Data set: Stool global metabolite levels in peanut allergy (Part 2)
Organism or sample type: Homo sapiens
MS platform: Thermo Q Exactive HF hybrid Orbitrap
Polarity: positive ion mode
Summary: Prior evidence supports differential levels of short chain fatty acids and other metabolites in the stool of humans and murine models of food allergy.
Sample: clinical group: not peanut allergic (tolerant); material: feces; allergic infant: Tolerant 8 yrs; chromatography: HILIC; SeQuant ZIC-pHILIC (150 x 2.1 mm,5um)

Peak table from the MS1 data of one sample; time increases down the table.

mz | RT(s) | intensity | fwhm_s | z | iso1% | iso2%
103.1048 | 1472 | 1.4e5 | 9 | - | - | -
97.9920 | 1473 | 5.4e5 | 399 | - | - | -
118.0868 | 1476 | 4.3e5 | 32 | 1 | 4 | -
189.1795 | 1476 | 3.1e5 | 8 | - | - | -
213.0981 | 1476 | 1.8e5 | 37 | - | - | -
103.1427 | 1476 | 1.4e5 | 15 | 1 | 5 | -
186.9447 | 1477 | 1.4e5 | 41 | - | - | -
80.0631 | 1477 | 1.4e5 | 7 | - | - | -
202.1918 | 1478 | 3.9e5 | 37 | - | - | -
314.2115 | 1481 | 3.7e5 | 67 | - | - | -
117.0916 | 1481 | 1.5e5 | 10 | - | - | -
144.9826 | 1483 | 3.5e5 | 23 | - | - | -
213.0990 | 1486 | 2.1e5 | 36 | - | - | -
122.0069 | 1486 | 1.5e5 | 15 | - | - | -
118.0868 | 1487 | 4.7e5 | 105 | - | - | -
80.0371 | 1487 | 1.9e5 | 11 | - | - | -
80.0631 | 1488 | 2.0e5 | 11 | - | - | -
103.1423 | 1488 | 1.4e5 | 10 | - | - | -
80.0372 | 1492 | 1.5e5 | 11 | - | - | -
103.1048 | 1495 | 1.4e5 | 9 | - | - | -
80.0634 | 1497 | 1.7e5 | 6 | - | - | -
80.0631 | 1498 | 1.8e5 | 9 | - | - | -
116.0712 | 1502 | 1.6e5 | 40 | - | - | -
103.1044 | 1502 | 1.3e5 | 5 | - | - | -
171.1495 | 1504 | 2.0e5 | 20 | 1 | 12 | -
189.1794 | 1505 | 3.2e5 | 21 | - | - | -
186.9447 | 1506 | 1.6e5 | 21 | - | - | -
122.0069 | 1507 | 1.5e5 | 40 | - | - | -
144.9826 | 1509 | 3.8e5 | 24 | - | - | -
80.0630 | 1511 | 1.5e5 | 5 | - | - | -
103.1422 | 1511 | 1.4e5 | 6 | - | - | -
80.0372 | 1512 | 1.6e5 | 10 | - | - | -
103.1044 | 1512 | 1.4e5 | 14 | - | - | -
202.1917 | 1515 | 3.5e5 | 9 | - | - | -
80.0631 | 1515 | 1.5e5 | 4 | - | - | -
103.1422 | 1515 | 1.5e5 | 11 | - | - | -
103.1048 | 1520 | 1.4e5 | 10 | - | - | -
80.0632 | 1522 | 1.4e5 | 19 | - | - | -
189.1795 | 1523 | 2.7e5 | 14 | - | - | -
171.1496 | 1523 | 2.0e5 | 19 | - | - | -
144.9826 | 1525 | 3.7e5 | 8 | - | - | -
202.1915 | 1525 | 3.0e5 | 25 | - | - | -
213.0986 | 1525 | 1.7e5 | 64 | - | - | -
80.0373 | 1527 | 1.6e5 | 24 | - | - | -
103.1046 | 1530 | 1.4e5 | 34 | - | - | -
144.9826 | 1531 | 3.4e5 | 8 | 1 | 2 | -
171.1133 | 1532 | 1.4e5 | 29 | - | - | -
80.0630 | 1534 | 1.6e5 | 4 | - | - | -
103.1423 | 1534 | 1.4e5 | 10 | - | - | -
80.0634 | 1537 | 1.4e5 | 34 | - | - | -
103.1425 | 1539 | 1.4e5 | 16 | - | - | -
80.0374 | 1540 | 1.5e5 | 4 | - | - | -
202.1919 | 1545 | 2.7e5 | 21 | - | - | -
189.1795 | 1545 | 2.2e5 | 26 | - | - | -
144.9826 | 1550 | 3.7e5 | 25 | - | - | -
234.0762 | 1550 | 2.9e5 | 54 | - | - | -
171.1132 | 1550 | 1.4e5 | 19 | - | - | -
80.0372 | 1551 | 1.8e5 | 13 | - | - | -
116.0712 | 1552 | 1.5e5 | 19 | - | - | -
103.1425 | 1554 | 1.4e5 | 10 | 1 | 6 | -
202.1918 | 1555 | 2.2e5 | 15 | - | - | -
171.1496 | 1555 | 1.9e5 | 29 | - | - | -
163.1333 | 1557 | 2.7e5 | 45 | - | - | -
80.0633 | 1557 | 1.9e5 | 11 | 1 | 7 | -
117.0916 | 1557 | 1.6e5 | 19 | - | - | -
80.0376 | 1557 | 1.3e5 | 10 | - | - | -
189.1795 | 1559 | 1.7e5 | 11 | - | - | -
103.1043 | 1561 | 1.4e5 | 6 | - | - | -
144.9826 | 1562 | 3.5e5 | 64 | 1 | 2 | -
234.0777 | 1562 | 2.9e5 | 88 | - | - | -
202.1920 | 1562 | 2.0e5 | 42 | - | - | -
80.0635 | 1565 | 1.4e5 | 4 | - | - | -
180.0884 | 1565 | 1.4e5 | 6 | - | - | -
80.0373 | 1567 | 1.7e5 | 12 | - | - | -
103.1046 | 1569 | 1.4e5 | 23 | - | - | -
189.1796 | 1570 | 1.4e5 | 21 | - | - | -
137.9844 | 1574 | 1.3e5 | 30 | - | - | -
80.0372 | 1575 | 1.5e5 | 9 | - | - | -
234.9167 | 1575 | 1.4e5 | 94 | - | - | -
106.9721 | 1577 | 2.6e5 | 20 | - | - | -
180.0883 | 1577 | 2.2e5 | 11 | - | - | -
122.0069 | 1577 | 1.5e5 | 24 | - | - | -
80.0374 | 1580 | 1.4e5 | 9 | - | - | -
80.0631 | 1581 | 1.5e5 | 6 | - | - | -
103.1424 | 1582 | 1.4e5 | 11 | 1 | 4 | -
234.9189 | 1584 | 1.5e5 | 91 | - | - | -
163.1333 | 1585 | 2.6e5 | 24 | - | - | -
180.0884 | 1585 | 2.0e5 | 16 | - | - | -
80.0373 | 1585 | 1.6e5 | 15 | - | - | -
80.0633 | 1587 | 2.0e5 | 9 | - | - | -
103.1425 | 1589 | 1.4e5 | 16 | - | - | -
234.0778 | 1596 | 3.3e5 | 54 | 1 | 6 | -
163.1333 | 1596 | 2.2e5 | 30 | 1 | 7 | -
80.0374 | 1597 | 1.7e5 | 9 | 1 | 9 | -
213.0987 | 1599 | 1.7e5 | 92 | - | - | -
171.1134 | 1599 | 1.4e5 | 41 | - | - | -
80.0631 | 1600 | 1.7e5 | 11 | - | - | -
180.0887 | 1600 | 1.6e5 | 15 | - | - | -
137.9844 | 1600 | 1.4e5 | 16 | - | - | -
116.0712 | 1600 | 1.3e5 | 14 | - | - | -
118.0868 | 1605 | 3.8e5 | 45 | - | - | -
202.1918 | 1605 | 1.4e5 | 18 | - | - | -
171.1497 | 1606 | 1.6e5 | 28 | - | - | -
80.0371 | 1610 | 1.4e5 | 6 | - | - | -
74.0608 | 1611 | 1.5e5 | 161 | - | - | -
116.0712 | 1611 | 1.4e5 | 32 | - | - | -
117.0916 | 1612 | 1.6e5 | 8 | - | - | -
80.0375 | 1614 | 1.6e5 | 6 | - | - | -
103.1427 | 1615 | 1.4e5 | 10 | - | - | -
314.2116 | 1620 | 3.4e5 | 44 | 1 | 11 | -
80.0634 | 1620 | 1.5e5 | 10 | - | - | -
122.0069 | 1620 | 1.4e5 | 14 | - | - | -
144.9826 | 1626 | 3.2e5 | 27 | - | - | -
119.0401 | 1626 | 1.4e5 | 7 | - | - | -
163.1334 | 1627 | 2.0e5 | 13 | - | - | -
213.0992 | 1629 | 2.0e5 | 42 | - | - | -
80.0631 | 1629 | 1.7e5 | 11 | - | - | -
86.9093 | 1638 | 4.1e5 | 19 | - | - | -
118.0868 | 1638 | 3.7e5 | 12 | - | - | -
118.0868 | 1645 | 3.0e5 | 34 | - | - | -
80.0371 | 1649 | 1.6e5 | 13 | - | - | -
122.9461 | 1650 | 1.7e5 | 11 | - | - | -
94.9467 | 1654 | 1.8e5 | 5 | - | - | -
171.1496 | 1654 | 1.8e5 | 31 | - | - | -
94.9133 | 1654 | 1.7e5 | 14 | - | - | -
80.0630 | 1654 | 1.4e5 | 5 | - | - | -
144.9280 | 1654 | 1.4e5 | 12 | - | - | -
314.7861 | 1657 | 3.6e5 | 19 | - | - | -
94.9472 | 1657 | 1.8e5 | 9 | - | - | -
234.8409 | 1658 | 1.9e5 | 19 | - | - | -
177.8790 | 1658 | 1.9e5 | 20 | - | - | -
438.7867 | 1660 | 3.3e5 | 18 | 1 | 7 | 35
376.7890 | 1661 | 4.4e5 | 19 | 1 | 4 | 31
238.8749 | 1661 | 3.0e5 | 19 | - | - | -
322.8564 | 1661 | 1.4e5 | 27 | - | - | -
376.7865 | 1662 | 4.6e5 | 22 | 1 | 3 | 30
216.8682 | 1662 | 4.4e5 | 22 | - | - | -
314.7884 | 1662 | 3.5e5 | 16 | - | - | -
238.8764 | 1662 | 3.4e5 | 20 | - | - | -
278.8286 | 1662 | 2.3e5 | 19 | - | - | -
144.9826 | 1662 | 1.8e5 | 18 | - | - | -
298.8120 | 1662 | 1.5e5 | 28 | - | - | -
538.7426 | 1662 | 1.4e5 | 20 | - | - | -
162.8999 | 1663 | 4.7e5 | 31 | - | - | -
152.9207 | 1663 | 1.7e5 | 26 | 1 | 16 | 25
234.8389 | 1663 | 1.5e5 | 21 | - | - | -
278.8307 | 1665 | 1.9e5 | 19 | - | - | -
176.8323 | 1665 | 1.5e5 | 18 | - | - | -
80.0631 | 1665 | 1.4e5 | 5 | - | - | -
94.9468 | 1666 | 2.0e5 | 4 | - | - | -
94.9139 | 1668 | 1.6e5 | 12 | - | - | -
94.9475 | 1668 | 1.4e5 | 4 | - | - | -
144.9280 | 1669 | 1.5e5 | 12 | - | - | -
140.9181 | 1671 | 1.6e5 | 9 | - | - | -
80.0631 | 1672 | 1.5e5 | 16 | 1 | 5 | -
80.0634 | 1673 | 1.4e5 | 22 | 1 | 5 | -
338.8331 | 1674 | 3.2e5 | 6 | - | - | -
171.1498 | 1676 | 1.5e5 | 21 | - | - | -
216.8687 | 1679 | 1.4e5 | 10 | - | - | -
163.1333 | 1683 | 2.5e5 | 21 | - | - | -
80.0375 | 1687 | 1.4e5 | 13 | - | - | -
144.9826 | 1691 | 2.6e5 | 15 | - | - | -
80.0373 | 1692 | 1.4e5 | 6 | - | - | -
144.9826 | 1694 | 2.0e5 | 5 | - | - | -
250.0518 | 1697 | 2.0e5 | 10 | - | - | -
80.0630 | 1697 | 1.3e5 | 5 | - | - | -
80.0633 | 1699 | 1.4e5 | 11 | - | - | -
213.0985 | 1701 | 1.7e5 | 50 | 1 | 13 | -
118.0868 | 1702 | 3.5e5 | 34 | - | - | -
314.2119 | 1706 | 1.8e5 | 20 | - | - | -
144.9826 | 1707 | 2.5e5 | 15 | - | - | -
213.0989 | 1708 | 2.3e5 | 46 | - | - | -
80.0633 | 1710 | 1.4e5 | 5 | - | - | -
314.2096 | 1711 | 2.4e5 | 46 | - | - | -
188.1761 | 1715 | 2.5e5 | 13 | - | - | -
143.0401 | 1720 | 1.8e5 | 28 | - | - | -
80.0374 | 1721 | 1.5e5 | 14 | - | - | -
118.0868 | 1723 | 3.7e5 | 19 | - | - | -
144.9826 | 1723 | 2.3e5 | 14 | - | - | -
188.1762 | 1728 | 1.9e5 | 13 | - | - | -
143.0401 | 1728 | 1.6e5 | 5 | - | - | -
80.0373 | 1729 | 1.4e5 | 16 | - | - | -
119.0403 | 1733 | 1.4e5 | 10 | - | - | -
168.9465 | 1734 | 1.5e5 | 18 | - | - | -
144.9826 | 1735 | 2.2e5 | 10 | - | - | -
163.1333 | 1735 | 2.0e5 | 33 | - | - | -
80.0632 | 1739 | 1.5e5 | 6 | 1 | 8 | 17
144.9827 | 1743 | 1.9e5 | 14 | - | - | -
143.0401 | 1743 | 1.6e5 | 19 | - | - | -
80.0374 | 1747 | 1.4e5 | 10 | - | - | -
143.0402 | 1752 | 1.7e5 | 6 | - | - | -
80.0630 | 1753 | 1.5e5 | 5 | - | - | -
118.0868 | 1755 | 3.6e5 | 26 | - | - | -
122.0069 | 1756 | 1.5e5 | 22 | 1 | 11 | -
213.0989 | 1757 | 2.1e5 | 21 | - | - | -
171.1497 | 1757 | 1.3e5 | 54 | 1 | 9 | -
116.0712 | 1759 | 1.5e5 | 25 | - | - | -
137.9844 | 1759 | 1.5e5 | 27 | - | - | -
144.9826 | 1762 | 2.2e5 | 36 | - | - | -
213.0985 | 1762 | 2.1e5 | 13 | - | - | -
168.9465 | 1762 | 1.7e5 | 14 | - | - | -
80.0372 | 1768 | 1.4e5 | 15 | - | - | -
168.9466 | 1774 | 1.5e5 | 15 | - | - | -
171.1132 | 1774 | 1.5e5 | 17 | - | - | -
122.0071 | 1775 | 1.3e5 | 8 | - | - | -
213.0990 | 1778 | 2.5e5 | 15 | - | - | -
137.9844 | 1780 | 1.4e5 | 8 | - | - | -
119.0403 | 1783 | 1.6e5 | 22 | - | - | -
122.0069 | 1783 | 1.4e5 | 24 | - | - | -
116.0712 | 1791 | 1.4e5 | 24 | - | - | -
137.9844 | 1792 | 1.3e5 | 13 | - | - | -
144.9827 | 1794 | 1.7e5 | 5 | - | - | -
